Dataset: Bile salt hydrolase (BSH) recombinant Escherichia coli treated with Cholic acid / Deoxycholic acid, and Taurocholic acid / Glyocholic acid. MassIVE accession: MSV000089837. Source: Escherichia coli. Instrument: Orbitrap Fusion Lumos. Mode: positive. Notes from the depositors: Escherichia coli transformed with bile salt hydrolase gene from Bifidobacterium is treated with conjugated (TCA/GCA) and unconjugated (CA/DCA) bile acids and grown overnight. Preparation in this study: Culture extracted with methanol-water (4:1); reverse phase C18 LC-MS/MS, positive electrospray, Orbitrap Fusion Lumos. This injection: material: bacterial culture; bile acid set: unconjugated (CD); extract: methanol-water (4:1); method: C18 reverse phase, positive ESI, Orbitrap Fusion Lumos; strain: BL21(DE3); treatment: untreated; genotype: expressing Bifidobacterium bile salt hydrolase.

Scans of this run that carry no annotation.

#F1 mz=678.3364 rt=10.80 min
"86.096","4"
"99.138","2"
"116.070","16"
"142.040","3"
"183.149","43"
"188.149","4"
"211.144","51"
"212.057","9"
"214.172","4"
"230.067","6"
"258.062","74"
"261.123","4"
"262.011","4"
"325.141","100"
"326.207","59"
"353.136","66"
"364.300","3"
"376.187","9"
"391.273","3"
"450.189","13"
"535.277","11"
"563.272","44"
"582.037","3"
"678.336","40"

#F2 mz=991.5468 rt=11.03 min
"110.036","2"
"115.086","3"
"116.097","1"
"128.850","2"
"135.943","2"
"203.128","2"
"213.087","5"
"213.981","2"
"226.119","16"
"287.298","2"
"295.813","3"
"339.203","9"
"367.232","3"
"468.246","19"
"571.832","3"
"645.546","3"
"680.397","10"
"779.393","6"
"892.474","4"
"963.554","3"
"991.546","100"

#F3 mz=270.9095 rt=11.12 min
"60.070","42"
"72.937","44"
"92.001","54"
"111.954","40"
"113.098","46"
"122.060","53"
"137.874","40"
"147.057","50"
"218.913","100"
"235.741","55"
"266.912","80"
"270.910","75"

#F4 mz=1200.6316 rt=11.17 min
"145.124","8"
"148.061","12"
"148.067","17"
"148.072","16"
"148.077","33"
"148.083","34"
"148.088","23"
"148.094","19"
"148.099","12"
"155.082","8"
"181.201","8"
"217.133","14"
"229.154","35"
"286.176","12"
"290.079","10"
"312.156","9"
"383.229","100"
"411.224","18"
"414.206","9"
"574.288","22"
"627.350","94"
"734.959","10"
"790.414","26"
"806.826","10"
"818.409","10"
"947.247","9"
"978.952","9"
"1139.911","10"

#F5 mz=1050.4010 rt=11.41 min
"148.062","41"
"148.067","49"
"148.073","55"
"148.079","100"
"148.084","91"
"148.090","56"
"148.095","46"
"148.100","35"
"148.105","32"
"152.128","27"
"155.082","33"
"181.082","31"
"218.211","34"
"238.813","30"
"245.113","31"
"284.124","61"
"397.209","35"
"423.892","30"
"434.714","31"
"566.543","27"
"624.204","29"
"625.319","37"
"670.825","28"
"717.295","29"
"765.469","36"
"838.433","43"
"875.835","41"
"1046.758","33"

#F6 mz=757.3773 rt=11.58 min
"148.035","2"
"148.061","3"
"148.067","5"
"148.072","7"
"148.078","11"
"148.083","10"
"148.088","5"
"148.094","5"
"148.100","3"
"156.187","2"
"158.838","2"
"183.113","3"
"199.108","11"
"212.005","3"
"227.102","22"
"229.118","5"
"267.134","16"
"310.076","3"
"326.170","5"
"344.182","100"
"378.670","3"
"411.021","4"
"414.202","8"
"504.030","3"
"610.309","3"
"636.345","3"
"640.296","4"
"757.373","4"

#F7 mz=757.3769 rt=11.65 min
"148.045","6"
"148.056","6"
"148.061","10"
"148.066","15"
"148.072","16"
"148.077","26"
"148.083","29"
"148.088","16"
"148.094","17"
"148.099","10"
"148.105","6"
"155.821","6"
"155.998","6"
"194.803","6"
"199.107","19"
"217.769","8"
"227.103","27"
"235.178","7"
"267.134","17"
"275.754","9"
"283.857","8"
"311.376","8"
"326.171","8"
"344.182","100"
"411.979","8"
"584.814","8"
"604.521","9"
"692.478","10"

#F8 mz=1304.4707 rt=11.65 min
"156.102","11"
"230.114","12"
"258.920","7"
"304.208","8"
"308.348","7"
"329.182","18"
"391.162","14"
"492.209","12"
"507.148","7"
"520.205","14"
"529.822","7"
"538.214","19"
"636.192","15"
"649.246","69"
"667.258","12"
"672.861","8"
"747.222","8"
"762.332","17"
"765.234","33"
"807.497","8"
"863.210","45"
"878.318","39"
"976.295","100"
"977.385","51"
"1075.364","90"
"1094.150","8"
"1181.101","8"
"1196.234","7"

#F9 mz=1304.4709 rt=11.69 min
"156.102","8"
"225.123","7"
"230.114","18"
"312.155","9"
"329.182","18"
"339.356","6"
"348.239","6"
"391.161","11"
"397.136","7"
"492.211","8"
"520.203","14"
"538.214","23"
"565.731","7"
"588.082","6"
"636.191","17"
"649.246","81"
"667.258","11"
"747.223","7"
"762.331","19"
"765.233","38"
"861.399","9"
"863.210","38"
"878.317","42"
"879.409","7"
"959.376","11"
"976.294","100"
"977.386","49"
"1075.362","80"

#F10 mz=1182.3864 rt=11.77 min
"111.055","19"
"208.072","24"
"309.119","12"
"337.114","19"
"391.161","27"
"409.172","25"
"466.157","35"
"492.209","14"
"520.204","40"
"535.178","16"
"538.214","18"
"636.191","45"
"649.246","39"
"667.258","18"
"718.268","34"
"736.278","24"
"747.224","45"
"765.234","42"
"816.245","20"
"834.255","30"
"849.364","15"
"852.266","12"
"863.211","68"
"929.328","14"
"932.233","80"
"947.339","26"
"950.244","20"
"1045.316","100"

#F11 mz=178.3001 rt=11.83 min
"91.054","100"
"132.102","87"
"140.149","92"

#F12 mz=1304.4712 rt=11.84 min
"156.102","9"
"230.114","13"
"294.145","5"
"322.140","10"
"329.182","16"
"381.177","7"
"391.162","13"
"409.172","9"
"489.139","5"
"492.209","7"
"520.204","14"
"538.215","20"
"608.195","5"
"636.191","15"
"649.247","37"
"667.257","33"
"734.167","8"
"747.224","8"
"765.234","44"
"850.323","5"
"863.211","39"
"878.318","27"
"879.412","11"
"948.302","5"
"959.381","5"
"976.294","100"
"977.386","43"
"1075.362","66"

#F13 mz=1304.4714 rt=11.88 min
"156.102","7"
"225.123","7"
"230.113","15"
"322.140","11"
"329.182","16"
"381.177","13"
"391.161","12"
"409.172","12"
"489.138","7"
"492.208","5"
"507.150","6"
"520.204","14"
"538.215","17"
"618.183","7"
"636.191","17"
"649.246","30"
"667.257","44"
"734.167","7"
"747.223","7"
"762.330","8"
"765.233","38"
"863.210","43"
"878.317","23"
"879.409","7"
"948.298","7"
"976.294","100"
"977.386","39"
"1075.363","60"

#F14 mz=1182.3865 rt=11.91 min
"111.055","15"
"208.072","23"
"391.162","28"
"409.171","16"
"466.157","25"
"492.209","13"
"510.220","13"
"520.204","34"
"535.179","16"
"538.215","17"
"564.135","13"
"636.192","52"
"649.246","24"
"667.256","22"
"700.255","12"
"718.268","54"
"736.279","25"
"747.223","38"
"765.234","51"
"816.246","23"
"834.254","40"
"849.364","16"
"863.211","71"
"929.329","18"
"932.233","87"
"947.340","28"
"950.242","21"
"1045.316","100"

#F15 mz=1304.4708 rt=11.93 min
"156.102","8"
"222.956","4"
"230.114","15"
"322.140","9"
"329.182","13"
"381.177","11"
"391.162","13"
"409.172","13"
"489.137","6"
"492.208","6"
"507.150","5"
"520.204","11"
"538.215","18"
"618.180","9"
"636.191","13"
"649.246","23"
"667.257","44"
"734.169","6"
"762.330","7"
"765.234","31"
"780.341","6"
"863.211","54"
"878.318","25"
"879.408","13"
"948.301","5"
"976.295","100"
"977.386","38"
"1075.363","60"

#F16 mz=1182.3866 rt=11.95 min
"111.055","22"
"199.071","16"
"208.072","29"
"309.119","26"
"337.114","26"
"391.162","28"
"409.172","26"
"466.157","36"
"520.204","62"
"535.179","26"
"538.215","16"
"636.191","64"
"649.247","34"
"667.257","34"
"718.268","46"
"734.170","17"
"736.278","35"
"747.222","45"
"765.232","41"
"816.244","30"
"834.255","56"
"849.363","22"
"863.210","89"
"929.327","33"
"932.232","82"
"947.337","24"
"950.243","38"
"1045.315","100"

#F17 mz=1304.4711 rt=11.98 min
"156.102","5"
"230.114","11"
"322.140","8"
"329.182","16"
"381.176","8"
"391.161","11"
"409.172","16"
"466.157","5"
"489.138","6"
"492.210","5"
"507.148","6"
"520.204","15"
"538.214","19"
"618.178","7"
"636.191","13"
"649.246","26"
"667.257","40"
"734.166","7"
"747.225","6"
"765.234","30"
"808.840","5"
"863.211","47"
"878.319","16"
"879.410","11"
"959.377","8"
"976.295","100"
"977.386","26"
"1075.363","53"

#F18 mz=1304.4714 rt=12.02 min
"156.102","7"
"208.072","7"
"230.114","11"
"322.140","8"
"329.182","10"
"381.176","8"
"397.135","7"
"409.172","17"
"466.157","7"
"520.204","19"
"538.214","9"
"564.135","10"
"636.192","15"
"649.246","33"
"667.256","40"
"734.167","7"
"747.224","12"
"762.328","8"
"765.233","31"
"780.337","8"
"863.211","51"
"878.318","17"
"879.409","7"
"948.303","7"
"959.374","7"
"976.294","100"
"977.386","30"
"1075.362","64"

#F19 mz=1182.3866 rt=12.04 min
"252.083","15"
"268.093","18"
"391.162","37"
"409.172","25"
"466.158","29"
"520.205","47"
"535.179","29"
"538.213","23"
"633.159","16"
"636.192","56"
"649.247","45"
"667.255","23"
"718.267","77"
"734.168","26"
"736.278","29"
"747.224","32"
"765.235","36"
"816.242","30"
"834.255","49"
"849.363","24"
"863.210","88"
"929.328","23"
"932.232","81"
"947.340","33"
"950.244","37"
"968.422","14"
"1045.314","100"
"1154.094","17"

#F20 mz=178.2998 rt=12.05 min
"91.054","96"
"107.120","100"
"109.134","84"
"123.829","92"
"165.882","98"

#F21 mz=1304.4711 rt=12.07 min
"208.071","7"
"230.113","10"
"309.119","5"
"322.140","10"
"329.182","17"
"381.177","8"
"391.161","6"
"409.172","15"
"466.156","13"
"520.204","15"
"564.134","10"
"636.191","19"
"649.246","33"
"667.257","29"
"716.160","5"
"747.222","16"
"762.330","7"
"765.233","20"
"780.341","6"
"860.307","9"
"863.211","42"
"878.318","18"
"879.407","11"
"930.621","5"
"959.374","11"
"976.294","100"
"977.386","27"
"1075.362","77"

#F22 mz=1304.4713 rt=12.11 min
"208.072","9"
"230.113","10"
"329.182","14"
"337.115","6"
"391.162","11"
"397.135","7"
"409.172","11"
"466.157","10"
"520.204","15"
"538.215","15"
"564.135","12"
"579.239","6"
"636.191","21"
"649.247","35"
"667.257","22"
"747.223","16"
"762.331","9"
"765.234","15"
"780.342","6"
"860.307","9"
"863.211","40"
"878.318","14"
"879.411","6"
"948.298","5"
"959.374","8"
"976.295","100"
"977.387","24"
"1075.363","62"

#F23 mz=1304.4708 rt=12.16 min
"208.072","17"
"230.114","15"
"309.119","10"
"329.182","18"
"391.161","12"
"409.171","14"
"466.157","17"
"520.204","21"
"538.215","12"
"564.134","15"
"618.181","9"
"636.191","15"
"649.246","37"
"667.256","24"
"747.224","19"
"762.333","8"
"765.233","18"
"780.343","6"
"860.309","8"
"863.211","52"
"878.318","14"
"879.409","6"
"948.300","5"
"959.375","12"
"976.295","100"
"977.387","22"
"1075.363","74"
"1164.483","7"

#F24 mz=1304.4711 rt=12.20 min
"208.072","12"
"230.114","7"
"309.119","8"
"329.182","18"
"391.162","8"
"409.171","10"
"466.157","12"
"507.150","5"
"520.204","15"
"538.214","10"
"564.134","16"
"579.244","7"
"618.182","8"
"636.191","21"
"649.246","37"
"667.257","29"
"747.223","20"
"765.232","12"
"860.308","9"
"863.210","58"
"878.318","12"
"879.408","7"
"948.298","8"
"959.375","13"
"976.294","100"
"977.385","22"
"1075.363","79"
"1277.792","6"

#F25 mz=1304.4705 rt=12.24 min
"230.114","18"
"329.182","21"
"391.161","11"
"409.172","20"
"418.177","7"
"466.158","13"
"510.219","8"
"520.203","20"
"564.135","14"
"602.068","8"
"618.179","8"
"631.235","8"
"636.190","20"
"649.246","47"
"667.257","31"
"677.215","8"
"747.224","16"
"762.330","8"
"765.232","14"
"780.342","12"
"812.330","8"
"863.211","51"
"878.314","16"
"959.377","13"
"964.404","7"
"976.294","100"
"977.385","19"
"1075.362","72"

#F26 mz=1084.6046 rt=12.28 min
"120.081","9"
"183.149","8"
"199.108","7"
"217.134","9"
"227.103","17"
"229.118","8"
"308.160","7"
"308.197","13"
"342.181","9"
"344.182","75"
"391.234","13"
"409.245","10"
"443.931","6"
"455.265","12"
"472.292","10"
"519.294","8"
"537.303","16"
"583.324","65"
"594.361","7"
"610.358","7"
"636.766","6"
"638.350","27"
"848.449","18"
"926.498","100"
"933.538","15"
"1014.601","6"
"1025.567","13"
"1032.609","56"

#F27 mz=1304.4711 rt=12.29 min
"145.834","6"
"230.113","11"
"244.847","6"
"246.233","7"
"272.913","7"
"329.182","14"
"348.016","8"
"374.363","7"
"404.001","8"
"466.156","15"
"510.219","9"
"520.205","14"
"564.132","14"
"621.245","9"
"649.246","34"
"667.258","12"
"747.224","16"
"753.295","8"
"762.331","9"
"765.234","12"
"863.209","40"
"878.318","17"
"948.297","10"
"959.373","14"
"976.295","100"
"977.385","21"
"1075.363","69"
"1100.969","8"

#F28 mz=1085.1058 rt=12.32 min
"120.081","12"
"183.149","9"
"195.113","9"
"199.108","16"
"217.134","13"
"227.103","20"
"229.118","10"
"308.197","11"
"342.181","11"
"344.182","88"
"345.186","10"
"391.234","9"
"409.244","16"
"427.270","10"
"454.229","10"
"455.266","22"
"472.292","10"
"537.304","17"
"583.324","51"
"620.342","12"
"638.351","41"
"848.452","27"
"849.456","12"
"926.498","100"
"927.501","39"
"933.541","10"
"1032.608","50"
"1033.608","12"

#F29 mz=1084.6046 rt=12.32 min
"185.871","10"
"198.765","10"
"199.108","14"
"204.947","11"
"217.134","18"
"227.103","23"
"229.118","12"
"308.196","13"
"338.061","13"
"342.181","13"
"344.182","100"
"391.234","14"
"409.245","25"
"427.270","14"
"436.893","13"
"455.264","21"
"495.119","13"
"500.215","15"
"519.293","14"
"537.303","19"
"583.324","60"
"638.351","56"
"696.675","14"
"737.748","12"
"765.249","13"
"848.453","22"
"926.499","99"
"1032.607","67"

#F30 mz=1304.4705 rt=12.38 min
"143.046","12"
"154.061","12"
"159.018","12"
"170.135","12"
"175.102","11"
"221.904","12"
"230.114","20"
"328.397","15"
"520.206","30"
"564.133","25"
"583.299","15"
"649.246","42"
"667.255","29"
"668.734","14"
"747.595","18"
"765.234","15"
"863.211","46"
"878.322","16"
"882.936","14"
"976.295","97"
"977.390","20"
"1012.359","15"
"1075.362","100"
